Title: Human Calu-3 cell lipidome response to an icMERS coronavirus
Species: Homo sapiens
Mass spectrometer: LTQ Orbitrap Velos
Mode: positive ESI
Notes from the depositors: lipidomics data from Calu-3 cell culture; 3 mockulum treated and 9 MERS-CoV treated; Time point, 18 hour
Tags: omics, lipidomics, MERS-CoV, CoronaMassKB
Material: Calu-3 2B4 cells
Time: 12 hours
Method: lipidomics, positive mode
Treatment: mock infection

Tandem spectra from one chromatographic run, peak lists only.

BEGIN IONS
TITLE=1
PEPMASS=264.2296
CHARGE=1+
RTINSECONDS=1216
97.1008 10
122.8931 6
179.1879 5
222.9771 100
223.9796 21
227.8643 5
227.8705 5
264.2315 21
END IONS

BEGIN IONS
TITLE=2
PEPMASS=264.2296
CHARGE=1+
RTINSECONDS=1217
111.0926 6
122.9769 6
135.0342 7
137.1174 8
149.1325 7
151.1398 9
163.1964 6
169.1325 7
175.1718 6
177.2024 9
206.1347 25
207.0935 10
229.2203 6
247.2413 100
END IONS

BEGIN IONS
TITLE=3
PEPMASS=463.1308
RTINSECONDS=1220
97.0897 43
98.0522 38
109.1010 66
128.9538 87
135.1445 43
171.8654 37
405.3300 100
END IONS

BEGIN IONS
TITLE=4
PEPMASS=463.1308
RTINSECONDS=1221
209.1989 5
255.2453 36
294.1945 5
347.3232 5
361.2878 9
377.9415 6
403.4552 24
405.3955 15
418.6760 5
427.3943 9
429.4578 6
444.4153 24
445.5074 100
446.2928 53
END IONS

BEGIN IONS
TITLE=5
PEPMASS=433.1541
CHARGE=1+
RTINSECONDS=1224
159.0169 3
171.0391 2
215.1139 9
223.0554 6
244.9747 7
271.2084 10
279.1245 26
321.0572 23
335.1995 78
377.1146 100
416.4013 3
END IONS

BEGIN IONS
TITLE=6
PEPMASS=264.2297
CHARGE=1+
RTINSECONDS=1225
85.0998 13
123.0163 15
138.0361 22
152.0905 16
161.1303 17
163.1581 11
165.1256 22
166.0863 26
177.1537 22
222.2665 20
242.8361 27
245.0900 26
246.1962 100
247.1710 13
END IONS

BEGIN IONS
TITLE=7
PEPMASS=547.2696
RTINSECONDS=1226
292.3318 14
293.2919 25
426.4870 16
445.3851 11
459.4000 37
462.2005 12
485.3779 14
487.3275 16
489.3676 24
491.2986 100
506.4102 13
511.4449 22
529.4383 70
530.4416 51
END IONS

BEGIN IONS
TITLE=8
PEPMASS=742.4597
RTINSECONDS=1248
252.1656 24
488.3770 62
502.5056 42
541.6793 27
559.6146 31
657.4822 71
682.7410 100
683.8029 37
684.4894 36
699.0387 39
712.4651 33
724.5977 84
725.4510 43
730.0589 45
END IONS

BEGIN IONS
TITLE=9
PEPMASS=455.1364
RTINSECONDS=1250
171.1944 18
213.1517 18
285.3150 16
297.1955 11
375.2273 20
383.2550 11
397.4622 24
399.1931 18
409.2635 23
410.4126 11
413.4919 11
436.5276 10
437.3182 100
446.9794 60
END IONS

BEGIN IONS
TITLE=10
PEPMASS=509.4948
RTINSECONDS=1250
96.9825 5
98.0056 5
133.0851 6
141.8207 5
155.0107 12
171.0821 5
171.1373 8
181.7839 6
184.0736 48
200.0117 6
244.9923 6
367.2846 13
368.2876 100
387.3010 6
END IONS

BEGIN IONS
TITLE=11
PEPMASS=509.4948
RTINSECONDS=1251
184.1110 23
254.2187 69
255.2887 69
256.2057 60
338.3135 13
368.3430 100
387.3357 12
422.3962 25
424.2924 9
448.9966 19
464.2750 10
473.3250 7
491.3738 45
492.4314 90
END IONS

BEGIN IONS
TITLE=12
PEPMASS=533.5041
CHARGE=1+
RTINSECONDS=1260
245.2159 8
254.2142 46
263.2283 13
280.2525 100
433.2159 11
515.5067 3
516.5820 3
END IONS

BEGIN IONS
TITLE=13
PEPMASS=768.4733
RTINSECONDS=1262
433.3685 24
465.4219 22
485.3031 31
487.5337 28
488.3734 82
489.4564 100
627.6514 39
668.7213 28
675.7221 28
709.6711 62
724.3811 29
732.5839 42
737.5845 23
751.1440 85
END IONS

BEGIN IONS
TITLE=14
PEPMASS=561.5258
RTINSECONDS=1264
245.2132 4
246.1656 7
247.2681 3
263.1842 8
264.2155 14
265.2265 7
280.2081 53
281.2398 100
282.2156 51
461.3486 3
END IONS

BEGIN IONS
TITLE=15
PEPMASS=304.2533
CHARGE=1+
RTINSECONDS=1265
149.0711 3
163.1114 5
189.1498 6
203.2419 7
269.2218 21
286.3359 15
287.2511 100
END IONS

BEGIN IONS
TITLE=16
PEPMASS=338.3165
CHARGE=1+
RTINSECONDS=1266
149.1618 17
211.9940 23
235.1131 13
240.1539 21
251.1297 18
254.0776 14
268.2470 18
281.0922 17
282.1714 55
292.3537 14
296.2513 19
303.3211 20
320.3148 100
321.2333 76
END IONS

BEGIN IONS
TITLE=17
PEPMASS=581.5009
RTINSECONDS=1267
184.1210 37
302.3219 15
441.5168 22
442.2825 17
449.3647 21
483.3815 16
507.6020 18
521.5481 63
522.6510 29
523.6019 31
525.3347 25
563.4861 100
564.5161 84
565.3804 16
END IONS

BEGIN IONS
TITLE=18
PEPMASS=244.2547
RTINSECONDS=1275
81.0761 10
105.0012 8
121.0050 32
123.0721 15
133.0578 27
135.1520 25
147.0309 59
149.1300 39
161.0153 93
163.1305 54
175.0890 100
189.0909 60
203.1815 24
217.2374 22
END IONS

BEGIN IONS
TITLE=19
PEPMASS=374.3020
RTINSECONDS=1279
163.0292 15
241.1606 13
245.1953 29
285.3025 36
288.2377 16
301.2857 14
316.2993 20
319.2298 70
328.3878 14
329.3809 29
339.1491 17
356.2536 70
357.3503 100
358.1694 30
END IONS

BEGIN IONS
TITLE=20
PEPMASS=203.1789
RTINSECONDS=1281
81.1149 5
85.0704 3
105.0269 10
107.1158 6
119.0096 57
121.0241 22
123.0890 2
133.0408 100
147.0674 100
150.0479 6
161.1253 49
175.1994 21
185.1762 5
186.1279 4
END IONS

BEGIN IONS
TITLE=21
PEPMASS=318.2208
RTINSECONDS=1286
98.9478 7
141.1172 6
149.8169 11
202.0753 6
206.1807 11
234.1565 10
240.2740 12
261.1933 6
263.1146 26
275.1642 6
282.3023 30
283.3007 9
300.3577 100
301.3593 20
END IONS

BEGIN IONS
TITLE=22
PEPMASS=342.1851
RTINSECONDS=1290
142.1326 21
230.1311 29
244.1334 64
246.1604 100
254.3105 31
261.2207 67
268.1713 35
269.2245 22
278.3344 91
285.1671 83
286.2308 43
296.2640 59
325.3717 41
338.3606 30
END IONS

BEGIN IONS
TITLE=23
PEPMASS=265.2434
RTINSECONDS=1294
109.1362 10
110.1034 8
123.0527 8
124.0602 8
137.0488 7
150.0735 9
151.1444 9
163.1130 7
164.1011 9
165.1251 9
166.0806 8
245.1974 10
246.2245 59
247.2296 100
END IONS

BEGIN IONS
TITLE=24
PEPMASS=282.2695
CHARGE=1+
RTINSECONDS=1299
167.1700 2
245.2271 4
246.2118 5
247.2159 38
264.2506 14
265.2396 100
END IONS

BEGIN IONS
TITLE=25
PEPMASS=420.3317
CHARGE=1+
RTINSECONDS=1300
171.1083 44
266.3017 33
403.3120 100
END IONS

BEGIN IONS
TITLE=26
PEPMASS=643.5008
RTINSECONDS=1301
378.2406 5
445.3073 11
475.3215 4
489.5142 2
501.4876 3
531.3669 100
557.4155 11
613.5185 2
643.5078 3
END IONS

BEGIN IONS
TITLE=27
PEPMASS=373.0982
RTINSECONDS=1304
149.0601 2
191.1819 2
266.9975 4
268.9964 18
283.2636 53
284.2674 13
285.0089 11
285.8196 2
286.0094 8
287.0070 48
300.2297 3
341.0405 3
355.2629 3
357.0681 100
END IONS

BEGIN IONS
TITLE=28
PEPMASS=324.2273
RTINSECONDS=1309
125.0778 12
184.1016 19
198.1329 22
212.1256 32
226.1544 25
240.2348 28
254.2638 36
266.3149 10
268.2862 33
282.2281 43
288.3126 11
296.2000 17
306.2303 100
307.1625 31
END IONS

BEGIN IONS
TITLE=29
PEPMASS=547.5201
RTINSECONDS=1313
245.2063 6
263.2092 14
268.2596 36
280.2555 100
529.5708 3
530.4725 4
END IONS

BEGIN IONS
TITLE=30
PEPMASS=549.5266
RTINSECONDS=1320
246.2722 5
263.2910 5
264.3143 15
268.2747 20
269.2742 33
270.3098 17
280.2376 50
281.2516 100
282.2711 48
444.4180 4
462.3861 4
489.4178 4
531.4906 13
532.4776 4
END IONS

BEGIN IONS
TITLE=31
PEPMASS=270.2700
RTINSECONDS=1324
150.0725 2
151.1108 2
186.1710 2
233.2384 7
234.2484 8
235.2209 51
235.8421 3
252.2739 14
253.2528 100
END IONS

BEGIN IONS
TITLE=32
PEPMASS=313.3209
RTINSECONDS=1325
193.1247 15
215.1613 15
229.2258 15
239.1754 9
255.2142 10
257.1719 15
267.2331 9
271.2932 8
277.2404 8
278.2273 16
281.3295 17
295.2538 100
296.2525 63
299.3243 11
END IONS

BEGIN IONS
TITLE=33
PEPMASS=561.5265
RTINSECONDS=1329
246.2044 6
263.2820 6
264.2164 11
265.1436 7
280.2029 56
281.1856 100
282.1974 53
390.3925 4
443.3777 6
461.2717 7
501.4794 5
526.5388 6
543.5404 22
544.5702 21
END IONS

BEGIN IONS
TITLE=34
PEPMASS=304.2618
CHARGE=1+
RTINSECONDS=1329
163.1483 7
173.0963 12
174.0992 7
175.1483 13
177.1651 5
189.1640 7
201.1277 46
202.1310 100
203.1792 11
220.1437 7
224.8737 5
269.2278 17
286.2283 5
287.2369 49
END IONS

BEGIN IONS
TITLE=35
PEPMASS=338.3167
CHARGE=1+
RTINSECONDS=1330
95.9452 23
97.1004 29
102.0912 33
128.9532 26
153.9898 23
207.7974 25
212.2056 24
223.7804 22
247.9552 23
282.3177 27
296.2938 37
296.3312 100
321.2104 22
331.1182 28
END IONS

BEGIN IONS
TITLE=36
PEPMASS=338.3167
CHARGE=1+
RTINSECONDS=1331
126.1072 10
151.8690 11
184.0750 18
198.0719 34
240.2805 12
250.2778 23
278.2251 20
282.3008 27
283.2291 10
292.2668 18
294.2284 11
303.3788 46
306.3704 16
320.3223 100
END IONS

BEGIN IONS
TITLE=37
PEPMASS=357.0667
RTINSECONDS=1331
91.0571 2
149.0614 2
161.9242 2
266.9993 9
268.0006 4
268.9967 30
270.9763 3
285.0102 23
286.0093 13
287.0073 82
338.3447 3
339.3447 4
341.0381 3
357.0685 100
END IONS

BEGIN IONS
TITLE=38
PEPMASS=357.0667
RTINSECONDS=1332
163.1259 13
233.1467 8
266.9096 28
268.1711 16
269.0818 100
269.9949 12
270.9539 15
287.1197 35
308.2450 8
310.3515 14
321.3559 7
338.3975 14
339.3161 66
341.0555 11
END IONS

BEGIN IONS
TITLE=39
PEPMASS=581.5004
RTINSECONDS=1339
393.4322 19
441.1062 28
461.3088 18
481.4909 12
493.4765 20
507.5525 21
517.4608 12
521.4335 46
523.4441 27
525.1240 21
545.5294 24
563.3607 100
564.4161 28
565.1381 24
END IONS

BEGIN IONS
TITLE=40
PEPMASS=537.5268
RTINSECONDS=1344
268.2499 49
269.2603 100
270.2736 50
477.5018 3
519.5371 9
520.2642 5
END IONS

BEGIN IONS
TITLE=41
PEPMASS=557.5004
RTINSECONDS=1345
199.2525 20
278.1521 14
283.2524 17
284.2846 21
290.2764 46
397.2758 12
463.2649 12
483.2526 14
497.3890 12
498.3240 14
499.3733 13
522.5409 30
539.4708 46
540.4620 100
END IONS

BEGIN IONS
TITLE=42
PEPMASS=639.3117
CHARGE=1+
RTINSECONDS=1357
337.0240 5
338.0278 5
339.0299 4
393.0872 6
394.0903 11
395.0920 10
470.1229 3
471.1252 4
525.1807 2
526.1845 18
527.1873 37
582.2471 21
583.2498 100
639.3127 9
END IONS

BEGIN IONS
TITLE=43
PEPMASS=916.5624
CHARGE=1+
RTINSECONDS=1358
147.1172 4
239.0471 4
295.1101 2
337.0244 23
393.0873 33
469.1192 11
525.1816 58
581.2440 100
637.3079 7
END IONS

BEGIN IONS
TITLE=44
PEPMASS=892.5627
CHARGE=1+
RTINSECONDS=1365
256.2642 13
393.0872 7
525.1814 21
581.2440 100
637.3073 32
END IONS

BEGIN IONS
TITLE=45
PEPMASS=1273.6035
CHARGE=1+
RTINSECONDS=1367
469.1971 3
525.2421 16
581.3091 43
637.3758 100
END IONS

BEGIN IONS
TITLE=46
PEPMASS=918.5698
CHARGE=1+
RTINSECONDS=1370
337.0241 3
393.0869 8
394.0912 5
395.0946 2
525.1801 14
526.1843 25
527.1875 15
581.2437 41
582.2468 100
583.2499 79
637.3068 9
638.3100 27
639.3123 30
END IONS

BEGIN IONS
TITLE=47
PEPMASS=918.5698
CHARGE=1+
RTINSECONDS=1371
280.1983 5
281.2261 4
582.3101 4
583.2873 3
637.3611 30
638.3956 95
639.3522 100
END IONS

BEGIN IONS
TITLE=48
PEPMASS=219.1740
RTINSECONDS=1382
81.0516 12
95.0707 46
109.0864 27
121.0946 56
123.1356 23
134.9973 99
137.1211 50
149.0706 100
151.1528 15
163.1691 75
177.1553 23
201.1331 62
202.1652 10
203.1937 65
END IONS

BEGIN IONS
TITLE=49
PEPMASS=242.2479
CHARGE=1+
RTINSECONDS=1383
85.9489 15
88.0834 35
130.0178 15
139.0378 12
153.1785 8
182.1941 23
184.1888 20
196.1945 11
200.1332 32
201.1909 14
205.2153 16
207.2309 12
224.2427 76
225.2197 100
END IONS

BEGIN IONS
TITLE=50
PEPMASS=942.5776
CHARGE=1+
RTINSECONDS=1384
337.0242 2
393.0874 6
525.1815 24
581.2435 100
637.3065 32
END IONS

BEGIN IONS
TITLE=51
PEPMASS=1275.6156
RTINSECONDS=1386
469.0982 3
470.2785 2
471.3003 2
525.3066 18
526.2566 14
527.2567 5
581.3194 34
582.3093 42
583.3463 19
637.3690 67
638.3799 100
639.3743 61
END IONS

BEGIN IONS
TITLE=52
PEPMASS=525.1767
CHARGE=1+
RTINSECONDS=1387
141.0709 14
159.0815 6
169.0772 5
227.0485 12
239.0485 51
240.0518 6
283.1114 8
295.1113 5
337.0259 15
393.0890 7
413.0577 19
469.1207 95
470.1237 22
525.1837 100
END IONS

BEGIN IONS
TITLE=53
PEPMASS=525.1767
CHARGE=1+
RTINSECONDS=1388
239.8651 11
295.9290 3
413.8181 13
469.2166 80
469.8203 100
END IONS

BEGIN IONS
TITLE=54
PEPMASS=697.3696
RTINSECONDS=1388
148.1754 2
337.0246 5
358.2211 3
393.0880 14
525.1802 31
581.2433 100
585.2631 3
614.7784 2
637.3065 21
659.2953 8
END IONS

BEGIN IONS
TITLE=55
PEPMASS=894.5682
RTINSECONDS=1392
256.2639 15
257.2677 12
493.1138 15
525.1784 7
526.1854 12
527.1873 10
581.2441 37
582.2473 100
583.2501 89
637.3061 16
638.3102 62
639.3129 73
659.2896 16
660.2930 3
END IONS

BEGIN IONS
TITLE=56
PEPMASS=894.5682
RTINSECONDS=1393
582.3395 3
583.3440 2
637.4493 25
638.4536 90
639.4013 100
640.0943 4
END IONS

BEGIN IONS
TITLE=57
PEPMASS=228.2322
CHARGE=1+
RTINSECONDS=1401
71.0337 21
95.1227 20
114.0949 15
116.1136 45
130.0853 27
144.1408 17
149.1800 21
158.2059 32
171.1634 13
186.1998 20
192.1645 15
193.2061 36
201.0845 15
210.1939 100
END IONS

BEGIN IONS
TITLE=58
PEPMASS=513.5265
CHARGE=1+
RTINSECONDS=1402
146.9324 2
149.1428 2
175.1470 2
218.8341 2
256.2639 55
257.2675 100
258.2702 52
456.1444 2
489.0728 2
END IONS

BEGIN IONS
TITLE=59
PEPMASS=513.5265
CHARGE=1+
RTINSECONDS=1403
256.2748 52
257.2729 100
258.2703 51
END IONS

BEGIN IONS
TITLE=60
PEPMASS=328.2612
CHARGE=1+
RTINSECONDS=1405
251.9636 2
267.2262 68
268.1698 7
282.2977 3
293.2864 2
309.3307 2
310.2710 38
311.2336 5
328.2575 100
END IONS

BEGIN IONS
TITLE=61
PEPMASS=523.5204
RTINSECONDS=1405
104.1070 33
184.0738 100
341.3064 2
506.3617 11
END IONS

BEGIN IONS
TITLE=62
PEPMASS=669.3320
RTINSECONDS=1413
181.0264 25
189.0314 5
227.0476 3
245.0941 9
257.0576 3
283.1098 13
313.1204 35
353.1881 2
369.1831 100
383.1986 3
501.1451 5
557.2075 50
613.2695 70
669.3324 24
END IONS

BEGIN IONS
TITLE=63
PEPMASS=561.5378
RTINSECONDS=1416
184.0735 16
271.3272 26
289.2659 17
420.5063 33
434.1665 39
443.4017 15
459.4031 13
461.4453 33
499.5243 13
501.5044 21
503.4286 50
543.4959 68
544.5117 39
561.5394 100
END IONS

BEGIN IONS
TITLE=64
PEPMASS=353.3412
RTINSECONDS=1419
95.0854 39
97.1011 49
109.1012 100
111.1169 58
123.1170 80
125.1326 21
127.1119 21
137.1327 54
149.1327 34
151.1484 75
165.1640 25
177.1642 15
191.1797 51
193.1954 23
END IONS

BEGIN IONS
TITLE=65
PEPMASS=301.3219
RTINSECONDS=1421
212.1337 76
212.8812 84
262.9839 100
282.8333 81
283.2793 97
END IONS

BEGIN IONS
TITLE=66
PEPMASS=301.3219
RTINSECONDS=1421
135.0930 9
161.1100 10
189.1913 17
215.1971 9
217.1775 10
227.2659 8
229.1800 8
241.0918 8
243.2654 11
245.2638 14
267.1986 12
273.1566 22
283.1994 100
284.2944 58
END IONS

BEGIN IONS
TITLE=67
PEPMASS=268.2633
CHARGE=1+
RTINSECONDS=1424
88.0721 3
95.0980 4
111.1087 3
114.0548 4
124.9722 3
135.0529 5
137.0517 2
141.9995 2
149.0877 3
170.1534 3
177.1864 2
191.1396 3
233.2651 63
251.2191 100
END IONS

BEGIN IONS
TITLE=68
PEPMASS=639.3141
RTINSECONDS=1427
337.0243 5
338.0273 7
339.0295 4
393.0870 6
394.0905 12
395.0925 11
470.1194 2
471.1233 5
525.1797 2
526.1843 19
527.1873 38
582.2469 21
583.2499 100
639.3117 11
END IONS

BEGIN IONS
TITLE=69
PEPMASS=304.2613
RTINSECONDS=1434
149.0695 10
149.9606 4
161.0410 4
166.1398 4
191.0531 11
192.1120 12
216.1422 4
217.1582 4
218.2341 4
241.0767 5
269.2144 16
286.2483 37
287.2935 69
304.2588 100
END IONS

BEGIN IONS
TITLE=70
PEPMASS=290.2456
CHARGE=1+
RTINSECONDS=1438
95.1236 5
109.1090 5
151.1266 5
159.9579 7
163.1947 8
164.1915 8
189.1656 5
191.2402 5
192.2273 14
201.2137 5
206.2090 5
271.2895 15
272.2776 100
273.2381 14
END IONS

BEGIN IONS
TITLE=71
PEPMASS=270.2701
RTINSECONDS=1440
217.2094 5
225.2382 3
235.2058 27
252.2487 22
253.2506 100
END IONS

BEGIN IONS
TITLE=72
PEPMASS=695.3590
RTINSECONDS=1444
376.3543 36
413.2296 68
417.0168 43
547.5172 29
597.7737 32
605.7908 45
610.1163 30
613.5779 28
635.5984 53
637.4545 81
652.2241 28
660.2648 26
677.6027 100
678.3852 51
END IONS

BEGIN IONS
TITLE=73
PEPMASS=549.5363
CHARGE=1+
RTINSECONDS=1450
184.0036 25
220.8575 3
268.2170 52
282.2301 77
489.4403 3
531.4515 6
532.4363 100
END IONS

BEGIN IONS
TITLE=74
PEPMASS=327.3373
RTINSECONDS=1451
98.9840 91
105.0703 19
109.0693 13
174.9928 19
181.0267 15
209.0939 18
223.1168 18
268.2722 100
268.2990 58
283.9655 15
299.3142 48
304.7304 18
END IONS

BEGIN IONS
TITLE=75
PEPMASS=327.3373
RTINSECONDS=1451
175.0384 16
189.1764 10
209.1297 23
243.1995 17
250.9561 100
252.0466 10
253.1878 19
255.2728 20
267.2232 23
268.3165 61
282.2954 30
291.2686 10
309.3553 97
310.2955 38
END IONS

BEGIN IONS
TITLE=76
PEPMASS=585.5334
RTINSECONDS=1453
304.2874 43
321.3622 18
346.0852 13
484.2477 11
487.2070 15
501.4299 12
526.4117 62
527.3946 99
528.3964 12
529.2385 12
567.4583 71
568.3643 61
577.2272 16
585.5406 100
END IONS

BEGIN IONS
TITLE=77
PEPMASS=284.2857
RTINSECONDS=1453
143.0592 2
150.0776 2
151.1817 2
164.1808 3
171.1404 2
178.2142 2
185.1904 3
199.1853 2
200.1785 3
247.2694 6
248.2911 17
249.2684 54
266.2830 28
267.2884 100
END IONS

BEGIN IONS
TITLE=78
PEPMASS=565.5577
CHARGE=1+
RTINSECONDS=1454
266.2873 3
282.3205 53
283.3102 100
284.2823 53
END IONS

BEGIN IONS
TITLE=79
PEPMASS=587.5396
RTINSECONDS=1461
210.1936 3
282.3017 15
289.2802 8
306.3031 37
370.2851 5
475.4615 6
499.4625 4
527.3991 6
529.5482 7
545.0219 8
552.4351 4
569.5080 14
570.5069 7
587.5316 100
END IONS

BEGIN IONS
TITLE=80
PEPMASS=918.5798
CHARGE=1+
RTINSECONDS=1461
282.2799 3
337.0242 2
393.0870 7
525.1810 23
581.2434 100
637.3064 31
END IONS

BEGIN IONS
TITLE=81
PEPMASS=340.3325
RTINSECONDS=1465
97.0812 12
151.1412 12
199.8720 15
249.2988 11
256.0738 15
267.3265 98
280.3518 54
285.2923 26
296.3316 12
298.3143 62
298.9245 11
305.3448 16
322.3738 100
323.2598 82
END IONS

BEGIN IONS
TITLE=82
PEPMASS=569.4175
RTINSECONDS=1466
283.3145 5
284.2748 7
285.2353 8
288.2371 100
311.3042 6
423.3247 6
428.3132 17
429.2840 8
481.4231 7
497.3725 5
509.3788 13
525.3497 6
551.3815 38
552.4714 11
END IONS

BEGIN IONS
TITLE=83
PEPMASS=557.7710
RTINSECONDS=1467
354.1834 13
411.3226 25
417.2062 43
418.2657 14
483.4951 20
497.4954 26
499.4037 19
501.4143 11
513.5549 12
515.3923 35
523.5778 14
539.4485 62
540.5276 100
541.6357 24
END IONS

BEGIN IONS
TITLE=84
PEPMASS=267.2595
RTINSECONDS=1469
81.0836 9
83.0573 8
97.0040 12
98.0913 9
109.1326 9
110.1308 10
111.0975 10
125.1256 8
136.0991 10
150.1439 9
152.1276 9
164.1643 12
248.2151 100
249.2007 70
END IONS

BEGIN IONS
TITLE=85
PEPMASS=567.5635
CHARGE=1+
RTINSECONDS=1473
283.2884 76
284.2709 100
285.2874 63
286.2660 18
361.2404 5
426.4870 4
435.3159 5
457.2430 6
493.4589 7
495.4485 19
507.4520 16
509.4803 7
549.4504 29
550.4714 5
END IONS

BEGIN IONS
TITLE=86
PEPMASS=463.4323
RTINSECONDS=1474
109.1013 71
123.1170 38
149.1330 71
157.8956 39
182.1539 65
195.1384 100
199.1817 53
224.9792 38
372.2173 34
375.3219 43
384.1887 47
384.9114 35
405.3325 38
445.3676 44
END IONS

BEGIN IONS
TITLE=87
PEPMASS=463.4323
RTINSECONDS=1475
310.2924 16
323.3476 15
343.2645 8
375.3146 12
389.3193 10
403.3612 17
405.4366 9
407.2351 42
421.3943 7
428.4295 10
445.3581 62
446.3302 100
446.9890 5
454.0063 5
END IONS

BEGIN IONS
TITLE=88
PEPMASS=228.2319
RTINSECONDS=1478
88.0154 13
102.0789 9
111.0997 5
116.0337 6
128.0600 4
129.0936 5
154.0834 3
158.0410 3
191.0431 5
192.1985 7
193.1429 35
194.0830 5
210.1431 34
211.1447 100
END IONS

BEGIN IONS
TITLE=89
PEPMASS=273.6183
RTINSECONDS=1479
109.0442 12
128.9171 10
148.9192 13
152.0351 17
191.1768 26
196.1328 18
199.1479 12
203.2380 29
214.2302 22
217.2029 52
246.3028 20
255.2722 78
256.2634 62
257.1483 100
END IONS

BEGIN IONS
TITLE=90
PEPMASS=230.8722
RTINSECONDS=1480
90.9441 22
94.9690 21
120.1450 29
120.9157 26
135.0806 100
138.0015 23
175.1130 49
189.1259 53
199.8650 24
220.0441 26
226.9373 33
END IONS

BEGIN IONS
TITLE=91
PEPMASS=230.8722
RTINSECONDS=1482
107.0152 38
120.9874 18
131.0855 32
135.1072 100
142.1739 31
149.1416 21
157.1175 10
161.0378 9
175.0788 33
177.1667 73
189.2382 44
204.1082 37
212.2542 33
214.9952 49
END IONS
